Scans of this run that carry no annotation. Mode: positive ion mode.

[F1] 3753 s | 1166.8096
510.5429   34
536.3588   22
539.1315   21
564.7552   20
578.6223   32
581.6187   22
606.5657   23
629.8697   21
681.1038   57
875.0579   24
907.2101   22
995.0223   28
997.2185   26
1005.1132   25
1008.2534   23
1019.1873   33
1034.3492   24
1055.3784   48
1110.3541   38
1123.6898   19
1137.3381   23
1149.3413   100

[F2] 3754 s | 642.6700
296.3310   69
297.3345   100
298.3372   38
455.4645   42
456.4684   33
469.4804   76
470.4837   69
483.4968   47
484.4998   60
497.5128   38
498.5153   45
511.5278   37
512.5308   48
525.5435   30
526.5469   45
539.5579   34
540.5627   53
553.5748   33
554.5773   60
568.5937   40
623.6552   21
624.6556   74

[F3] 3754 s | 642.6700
456.6754   7
468.6706   8
469.6895   23
470.6725   13
482.7169   7
483.6956   18
484.6908   9
497.7086   13
498.7117   9
511.7310   13
512.7490   8
525.7531   14
526.7654   9
539.7953   16
540.7453   11
553.7943   15
554.8217   11
567.8036   10
568.7873   8
586.7115   8
623.8954   100
624.8842   99

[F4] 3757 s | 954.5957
350.2832   16
366.3557   18
392.3474   22
393.3113   38
584.8912   28
587.9565   25
603.7549   55
605.7737   27
612.9622   19
616.7124   19
640.8723   80
641.8781   36
686.7021   37
841.2950   24
842.0366   74
842.9965   67
894.9241   26
897.0437   27
910.0081   17
923.0217   29
936.0964   100
937.0262   93

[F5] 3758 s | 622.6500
566.5886   12
603.8971   6
604.8723   100
605.7609   10

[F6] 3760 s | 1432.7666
535.1479   28
639.6854   42
730.7514   31
747.7397   31
785.4596   32
794.8644   44
809.4110   29
816.1146   26
816.9532   31
831.0917   56
857.6458   39
871.9019   39
1067.2402   37
1072.0165   27
1163.4144   36
1169.2448   32
1228.2316   36
1229.2181   45
1339.5568   46
1373.5099   30
1414.6323   100
1415.5719   77

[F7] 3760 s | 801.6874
184.1765   100
185.1316   15
661.8690   8
678.9070   4
784.0177   5
784.9742   29

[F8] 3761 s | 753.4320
364.3915   10
390.4195   62
392.3992   9
471.5049   8
612.6815   8
628.9078   83
629.8358   48
655.6914   9
678.6772   9
679.8800   8
692.9209   9
693.8357   12
694.7922   8
695.9147   9
696.8049   71
697.8055   64
709.6881   100
710.7522   48
717.9147   8
734.8732   62
735.8278   88
736.6368   11

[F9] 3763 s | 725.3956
334.2675   3
340.1060   71
340.9048   4
350.1810   5
352.0853   16
705.7788   4
706.5956   8
707.9510   54
708.5688   100

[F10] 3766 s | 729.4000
340.4016   20
341.0536   10
342.2003   13
343.3849   9
365.4227   31
366.3724   7
391.3853   100
392.4406   24
551.9407   4
561.8298   4
597.8419   13
612.8527   6
617.5297   7
642.0071   5
668.9559   6
670.9128   7
673.7780   15
683.8826   4
694.0798   6
710.8993   47
711.8344   100
712.5831   46

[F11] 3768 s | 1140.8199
395.3777   33
397.4247   23
456.8596   23
537.6576   31
554.6613   24
563.5259   18
564.4578   21
566.5830   19
582.5935   17
584.5978   19
654.1080   29
654.7177   17
784.7081   16
817.0215   17
983.2197   21
988.0291   18
999.1304   19
1066.9034   22
1080.9835   41
1083.2181   19
1084.6625   30
1123.4001   100

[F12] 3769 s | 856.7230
694.9290   100
796.8892   10
797.8752   27
839.0928   6

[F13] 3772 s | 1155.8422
271.1642   11
447.3522   15
519.6027   23
553.8378   16
568.7332   15
569.5134   22
595.6275   13
613.9309   14
669.1434   14
733.9083   12
753.8585   29
767.6368   12
846.0885   16
946.6359   13
952.0756   17
1040.0876   15
1082.9142   20
1106.0623   12
1124.2599   45
1137.6089   20
1138.3506   100
1146.8718   19

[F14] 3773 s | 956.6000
184.0732   4
252.2684   11
264.2684   100
282.2794   12
292.2993   9
614.6236   4
616.6400   6
632.6343   7

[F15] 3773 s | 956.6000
264.3262   44
292.3274   7
602.8345   6
614.7590   100
615.8087   5
616.8149   19
632.8188   87
794.9196   20
843.9690   4
896.9392   5
938.0735   7
939.0305   13

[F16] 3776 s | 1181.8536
457.4223   19
580.7587   16
584.5970   11
606.6382   13
621.5710   11
679.0610   15
697.0427   21
703.7747   20
743.8804   17
792.7760   15
841.0027   50
845.1283   33
884.8180   21
910.7036   11
1020.7006   13
1053.4825   14
1059.2335   12
1071.3792   18
1082.1331   13
1107.4105   21
1165.1610   100
1166.6245   16

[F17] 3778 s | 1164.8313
368.6718   4
521.7208   5
537.6583   7
558.5768   4
579.7588   4
580.7589   15
606.8502   8
641.0560   4
641.9473   7
661.0079   23
679.0143   100
680.5045   20
804.0469   8
841.1008   11
945.3018   7
976.0615   5
1003.0922   40
1033.6025   5
1084.1239   17
1103.4366   7
1133.4083   4
1147.2976   15

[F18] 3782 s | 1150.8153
263.1826   18
494.5573   31
520.6050   21
548.5070   100
567.7928   29
571.4851   18
589.5817   33
604.8693   23
618.7330   20
626.8704   26
646.9312   30
663.9385   42
891.0127   22
951.3992   28
989.1431   15
1019.5948   25
1050.1395   21
1063.4800   18
1091.2556   17
1104.1469   24
1117.4412   29
1133.2500   98

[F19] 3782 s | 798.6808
184.1254   28
309.3706   11
459.4957   12
618.8375   8
657.7858   100
738.9828   4
739.8970   13
780.8684   59
781.8625   5

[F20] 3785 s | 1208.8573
567.6767   28
568.8619   22
605.3066   22
610.5767   20
621.8333   20
628.8049   26
640.8777   21
647.0118   93
648.4502   41
722.9299   97
820.0598   19
1033.1460   27
1046.1090   33
1047.0520   100
1055.2534   30
1093.0880   19
1096.4434   19
1097.1904   26
1133.1091   65
1150.9270   26
1191.1925   82
1201.0790   21

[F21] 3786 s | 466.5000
141.1547   21
169.1570   18
197.2241   24
337.6587   13
338.6550   7
364.7011   7
368.6823   6
382.6955   7
408.6590   100
421.7039   12
422.7432   10
429.7263   8
430.7247   10
434.6825   6
447.6563   32
448.6624   68
449.4926   13

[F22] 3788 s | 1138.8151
506.6135   14
536.5162   28
552.5214   32
554.5927   30
556.5158   21
588.9546   20
606.7553   18
631.7296   20
652.9640   100
684.9370   20
720.4384   24
764.1085   32
784.3787   21
814.3887   20
815.0072   24
873.2074   25
953.2654   24
959.3063   14
1027.2357   34
1051.8660   19
1107.3795   52
1121.0996   47

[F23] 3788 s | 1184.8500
563.3644   19
594.7440   21
596.5663   22
610.4377   22
624.4940   16
625.8872   35
626.6611   23
630.9377   15
696.8821   22
697.8650   17
870.6993   17
901.8856   18
909.0117   15
956.7949   16
996.4485   15
1023.0889   100
1024.0857   25
1064.0306   27
1071.3048   18
1097.7651   14
1135.1615   15
1167.2955   76

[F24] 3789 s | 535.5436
339.3743   3
451.6613   4
475.6915   6
477.6819   9
479.5757   8
485.7351   5
493.6999   5
503.7776   3
517.6948   100
518.6038   7

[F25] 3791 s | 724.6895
361.4204   7
498.6512   4
508.7809   7
538.7400   10
578.9144   4
605.7678   4
623.5084   14
661.9911   4
664.2446   4
664.9332   5
666.7729   33
667.8054   10
668.7753   11
679.0184   13
679.6803   69
681.7238   22
682.7314   4
689.0083   6
689.8748   16
705.9587   45
706.9283   100
707.7919   25

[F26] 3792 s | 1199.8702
597.5872   8
613.4382   9
639.4820   5
837.9169   5
1037.1624   20
1038.0862   100
1039.0291   17
1154.0120   6
1182.3246   22

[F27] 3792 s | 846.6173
95.0858   3
106.9098   3
124.9996   7
184.0731   100
185.0768   18
186.0777   13

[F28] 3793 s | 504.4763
123.1429   10
135.0699   16
205.2636   6
223.2585   8
404.7172   3
416.2888   4
444.6945   3
448.6735   7
459.7245   3
462.8398   4
472.7561   5
485.1497   5
485.7576   38
486.8355   100

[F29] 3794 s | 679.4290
567.5014   11
568.4847   31
593.7955   3
623.7247   19
624.5789   100
661.8102   12
662.8173   11

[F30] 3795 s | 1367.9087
440.6850   24
534.9844   36
660.9441   25
678.1503   23
762.9529   25
781.8385   21
811.8398   22
819.8707   30
820.8684   100
848.4658   32
1029.7084   33
1033.5172   36
1196.0660   23
1213.2223   31
1238.3958   23
1278.7432   22
1307.6066   42
1332.6117   44
1335.6689   26
1349.1758   21
1350.4476   29
1353.7416   31

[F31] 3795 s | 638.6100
382.6600   4
578.8493   3
602.8640   4
603.8718   6
604.8787   26
619.8992   14
620.8960   100
621.8348   8

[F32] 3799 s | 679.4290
170.1526   3
264.2682   8
265.2520   4
282.2787   9
292.2980   3
300.2897   10
310.3110   6
328.3183   5
455.1791   12
511.2430   100
622.4136   5
660.6717   6
661.6690   3

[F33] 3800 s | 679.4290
567.4191   30
623.5024   100
660.8754   6
661.8452   5

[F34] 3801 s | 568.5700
239.2363   3
267.2679   93
268.2715   100
269.2744   13
284.2949   4
296.2973   4
296.3296   8
298.3099   3
300.3255   8
301.3291   4
326.3057   3
532.5436   11
534.5606   55
549.5771   4
550.5942   3

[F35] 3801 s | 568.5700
532.7509   100
533.8149   3
534.7546   26
549.8606   4
550.7590   22

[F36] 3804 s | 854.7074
125.0002   4
184.0733   100
185.0766   10
671.6143   18
795.6075   12

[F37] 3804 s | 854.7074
184.0916   20
185.1281   4
483.5436   4
613.8030   5
614.8018   5
630.7579   3
669.7676   6
671.7759   5
712.8472   5
713.8636   36
741.9010   7
742.8832   16
767.8643   5
794.8923   13
795.8541   100
797.0150   8
818.9747   5
836.1331   6
836.9747   29
837.8793   11

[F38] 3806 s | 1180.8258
493.5239   18
548.7090   22
551.6541   12
560.5924   11
567.9335   18
572.5970   10
593.5130   15
604.3437   20
634.7599   10
658.8459   11
684.1494   10
695.1266   27
787.3956   12
855.2802   12
900.6892   10
941.9612   19
1020.3877   10
1039.6985   31
1067.3610   17
1069.6412   10
1163.1866   100
1164.2029   11

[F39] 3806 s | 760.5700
184.1458   100
184.9813   7
364.3970   52
365.4080   62
366.3958   31
367.4322   7
393.4591   40
619.8151   28
741.9774   9
742.8417   49

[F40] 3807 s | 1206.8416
309.7231   8
399.4916   7
528.3435   9
566.9573   19
603.7047   7
604.6464   8
630.7427   11
631.5814   7
642.0386   7
702.9061   8
721.1831   9
881.1045   11
1039.5352   8
1044.0120   79
1045.0599   100
1046.3389   8
1095.3148   14
1131.7701   9
1149.3250   10
1173.5085   8
1189.1433   23
1189.8057   7

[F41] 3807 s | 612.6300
355.2867   8
356.3651   13
357.2053   14
394.6582   3
396.4854   3
412.6545   9
440.7005   7
538.7767   3
554.7443   3
555.6696   4
556.6667   14
576.8076   7
577.8000   5
578.8504   17
593.8956   8
594.8293   100
595.7728   9

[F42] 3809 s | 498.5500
479.8324   100
480.7126   10

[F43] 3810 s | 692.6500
656.9093   7
657.8412   6
674.1094   4
674.9084   100
675.8146   16

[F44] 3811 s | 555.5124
145.1431   5
173.2120   26
174.2012   4
201.1885   100
202.1924   16
219.1950   8
537.7236   7
538.7092   10
539.6948   3

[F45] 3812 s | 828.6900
184.2270   100
643.9110   21
666.9553   4
685.8215   3
687.0729   4
687.9940   59
688.9382   3
716.8746   5
769.1211   3
769.9841   6
811.1292   52

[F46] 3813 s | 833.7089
184.0629   100
184.9394   6
648.8503   3
815.0988   4
815.9838   20

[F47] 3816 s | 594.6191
240.2831   11
297.1543   12
576.8471   100
577.8385   82

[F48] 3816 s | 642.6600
264.2686   100
282.2792   24
296.3314   14
297.3349   16
299.3177   19
300.3214   26
353.3972   22
354.3997   13
356.3832   16
412.4141   29
413.4180   79
414.4211   53
437.4911   13
468.4773   13
469.4803   49
470.4834   46
483.4969   31
484.4986   39
596.6242   12
608.6621   14
623.6529   22
624.6584   70

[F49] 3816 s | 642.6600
366.6724   5
412.6540   17
437.7347   8
438.7275   5
468.6940   9
469.7095   26
470.7089   13
482.7335   6
483.6950   20
484.7271   11
497.7721   7
567.9209   4
581.8302   5
582.9441   4
595.8326   6
596.8733   5
606.9456   4
607.9066   6
608.8881   5
623.9219   97
624.8734   100
625.5557   6

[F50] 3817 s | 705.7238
184.1951   24
365.4178   8
366.4035   9
393.3936   9
564.8442   7
575.6917   4
579.5807   6
603.9368   4
644.9802   3
645.9313   11
647.0471   4
647.9110   10
649.0177   6
649.7151   28
658.9770   5
660.0490   7
669.9415   8
673.8942   12
677.9415   4
686.9496   49
687.8777   100
688.8198   16

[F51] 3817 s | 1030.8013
417.4373   11
426.4356   13
428.4582   52
430.4317   11
431.5069   12
444.4653   11
448.4092   26
469.4703   17
470.5480   14
496.7148   17
579.9022   10
639.9358   14
692.7444   18
721.7678   30
723.7411   37
749.6757   13
927.3104   11
955.2324   13
973.1787   15
1012.3417   12
1013.1042   100
1014.0396   25

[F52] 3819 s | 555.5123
173.9717   13
203.2247   15
217.2709   26
497.8309   11
499.5535   29
520.8211   23
536.8000   100
537.7317   90
538.7681   48

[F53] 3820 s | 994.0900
496.5452   48
497.5484   100
498.5514   49

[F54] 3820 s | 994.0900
496.8004   52
497.7724   100
498.7357   47

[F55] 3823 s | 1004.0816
390.3792   4
443.4917   7
446.4249   3
448.3879   21
496.6876   100
503.4941   4
508.7838   91
624.6050   4
664.7412   3
665.6852   5
680.3041   3
681.1750   4
737.7964   3
801.9596   3
910.3379   4
951.1178   4
960.1471   4
972.0283   8
985.9641   34

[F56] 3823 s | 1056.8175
428.4597   20
468.4289   19
470.5243   18
471.5359   17
480.5724   20
496.7130   46
497.7924   19
507.5579   39
508.5714   36
560.8400   26
603.7722   41
604.7737   22
605.8230   82
749.7412   21
881.9598   83
895.9785   29
944.0966   26
995.1624   17
997.3225   38
1024.9874   19
1038.3639   45
1039.2476   100

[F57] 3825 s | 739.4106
340.1483   25
364.6750   10
605.8413   4
608.9030   3
614.6245   5
619.8937   4
637.9105   4
681.9249   4
682.8413   6
683.7820   14
703.8815   3
721.0052   21
722.2772   100
723.2439   4

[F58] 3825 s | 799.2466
184.2055   100
547.6182   6
560.7009   5
657.9717   4
658.9348   85
659.9058   33
740.0697   5
740.8336   10
741.9885   6
764.0952   7
781.9614   64
783.0646   22

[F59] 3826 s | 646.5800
588.8372   4
614.8696   4
616.7964   14
628.1601   10
628.8380   100
629.7548   25

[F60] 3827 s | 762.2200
149.0447   26
151.0414   10
167.0553   8
184.0731   100
185.0769   12
221.0840   11
223.0804   8
225.0429   10
281.0508   11
283.0480   12
299.0613   18
300.0623   14
301.0587   24
343.0151   8
357.0667   12
359.0297   9
360.0282   9
361.0253   23
362.0272   8
417.0345   12
418.0340   7
419.0320   8

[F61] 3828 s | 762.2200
184.1511   43
281.1736   89
282.1785   52
283.1761   100
284.1581   28
285.1498   21
341.2300   10
343.1853   23
357.2141   15
429.2682   14
430.2794   21
431.2480   57
432.2524   40
433.2570   41
503.2601   10
504.3186   29
505.2824   93
506.2845   68
507.2696   95
620.8515   37
743.9285   10
745.3099   17

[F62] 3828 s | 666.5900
262.2538   4
264.2691   3
280.2623   5
282.2793   4
284.2915   4
298.2736   5
300.2896   5
311.2942   100
353.3932   3
630.6147   4
648.6188   33

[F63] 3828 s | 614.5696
118.1225   8
292.2989   6
357.3553   5
385.3834   5
496.5447   19
497.5482   100
551.5956   6
558.4144   7

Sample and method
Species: Homo sapiens
MS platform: LTQ Orbitrap Velos
Treatment: mock infection
Time: 48 h
Method: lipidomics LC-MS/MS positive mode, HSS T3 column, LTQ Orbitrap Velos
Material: primary human airway epithelial cells
Project: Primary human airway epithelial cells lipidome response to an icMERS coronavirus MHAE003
